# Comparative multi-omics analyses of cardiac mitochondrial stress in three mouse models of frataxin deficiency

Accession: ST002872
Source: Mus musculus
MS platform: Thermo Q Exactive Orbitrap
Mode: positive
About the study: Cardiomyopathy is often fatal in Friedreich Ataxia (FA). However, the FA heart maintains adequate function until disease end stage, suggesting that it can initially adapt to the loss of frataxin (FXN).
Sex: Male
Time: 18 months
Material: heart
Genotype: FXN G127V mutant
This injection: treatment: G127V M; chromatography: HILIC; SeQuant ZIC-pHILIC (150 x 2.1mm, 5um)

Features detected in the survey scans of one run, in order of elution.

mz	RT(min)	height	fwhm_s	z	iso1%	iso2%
217.107	4.98	2.2e5	16	1	8	-
235.118	4.98	2.1e5	16	1	11	-
173.081	4.98	1.1e5	32	-	-	-
290.196	4.98	9.3e4	24	-	-	-
204.995	4.98	3.1e4	67	-	-	-
297.154	4.98	2.8e4	14	-	-	-
155.070	4.98	2.7e4	20	-	-	-
271.109	5.00	1.2e5	20	1	14	-
314.181	5.00	7.1e4	20	-	-	-
298.155	5.00	7.0e4	20	-	-	-
246.056	5.00	5.7e4	17	-	-	-
194.154	5.00	5.2e4	24	-	-	-
337.042	5.00	3.8e4	18	-	-	-
184.003	5.00	3.4e4	132	-	-	-
200.008	5.00	2.7e4	113	-	-	-
319.136	5.00	2.7e4	20	-	-	-
155.154	5.00	2.5e4	106	-	-	-
342.212	5.00	2.5e4	18	-	-	-
328.100	5.00	2.4e4	13	-	-	-
225.030	5.02	1.2e5	133	-	-	-
415.193	5.02	9.0e4	10	1	19	-
293.091	5.02	6.0e4	18	-	-	-
266.153	5.02	6.0e4	20	-	-	-
437.175	5.02	5.6e4	12	-	-	-
364.077	5.02	2.5e4	14	-	-	-
126.022	5.04	3.3e5	16	-	-	-
174.128	5.04	3.2e5	29	1	14	-
225.127	5.04	2.1e5	16	1	8	-
150.128	5.04	1.3e5	20	-	-	-
253.158	5.04	6.5e4	16	-	-	-
315.060	5.04	4.6e4	20	-	-	-
288.180	5.04	4.4e4	29	-	-	-
209.100	5.04	4.3e4	17	-	-	-
331.117	5.04	3.1e4	13	-	-	-
347.095	5.04	2.6e4	17	-	-	-
252.064	5.07	2.1e5	21	1	9	-
238.180	5.07	9.7e4	43	-	-	-
262.084	5.07	3.0e4	16	-	-	-
433.006	5.07	2.9e4	31	-	-	-
268.038	5.07	2.5e4	21	-	-	-
173.129	5.07	2.3e4	14	-	-	-
123.092	5.09	3.9e4	26	-	-	-
216.138	5.09	3.1e4	28	-	-	-
206.992	5.09	2.3e4	71	-	-	-
220.137	5.11	7.1e4	18	-	-	-
122.547	5.11	6.9e4	17	-	-	-
206.028	5.11	6.3e4	36	-	-	-
187.108	5.11	4.1e4	23	-	-	-
269.080	5.11	2.8e4	12	-	-	-
192.066	5.11	2.5e4	21	-	-	-
197.092	5.11	2.3e4	40	-	-	-
172.094	5.13	9.2e4	10	-	-	-
247.004	5.13	5.4e4	28	-	-	-
200.997	5.13	2.6e4	40	-	-	-
179.054	5.13	2.2e4	25	-	-	-
686.201	5.15	3.2e4	215	-	-	-
238.987	5.15	2.7e4	47	-	-	-
179.994	5.15	2.7e4	30	-	-	-
188.107	5.15	2.7e4	17	-	-	-
304.008	5.15	2.3e4	13	-	-	-
475.197	5.17	9.5e4	11	-	-	-
373.322	5.17	2.8e4	45	-	-	-
120.081	5.17	2.3e4	14	-	-	-
140.071	5.19	4.1e4	29	-	-	-
255.139	5.19	4.0e4	15	-	-	-
537.166	5.19	2.6e4	14	-	-	-
259.190	5.22	2.8e4	21	-	-	-
383.054	5.22	2.8e4	12	-	-	-
182.190	5.24	4.9e4	20	-	-	-
353.069	5.24	4.6e4	25	-	-	-
147.113	5.24	2.8e4	23	-	-	-
300.192	5.24	2.8e4	14	-	-	-
263.031	5.24	2.2e4	9	-	-	-
254.136	5.26	2.9e5	19	-	-	-
233.152	5.26	1.5e5	19	-	-	-
85.028	5.26	7.8e4	13	-	-	-
208.118	5.26	5.9e4	6	-	-	-
71.049	5.26	3.1e4	6	-	-	-
240.066	5.26	3.0e4	36	-	-	-
169.134	5.26	2.4e4	13	-	-	-
220.170	5.26	2.4e4	13	-	-	-
268.128	5.28	1.1e5	20	-	-	-
84.057	5.28	7.4e4	68	-	-	-
268.153	5.28	6.2e4	6	-	-	-
262.128	5.28	3.7e4	12	-	-	-
113.035	5.28	3.3e4	11	-	-	-
73.027	5.28	2.6e4	16	-	-	-
218.186	5.30	6.3e4	12	-	-	-
135.055	5.30	3.7e4	10	-	-	-
82.945	5.30	3.2e4	39	-	-	-
330.203	5.30	3.0e4	19	-	-	-
352.091	5.32	6.5e4	22	-	-	-
408.102	5.32	5.3e4	22	-	-	-
190.107	5.32	5.2e4	100	-	-	-
294.100	5.32	3.2e4	30	-	-	-
410.073	5.34	1.8e5	24	-	-	-
119.035	5.34	8.4e4	25	-	-	-
80.948	5.34	7.6e4	20	-	-	-
451.050	5.34	6.2e4	21	-	-	-
405.036	5.34	5.0e4	16	-	-	-
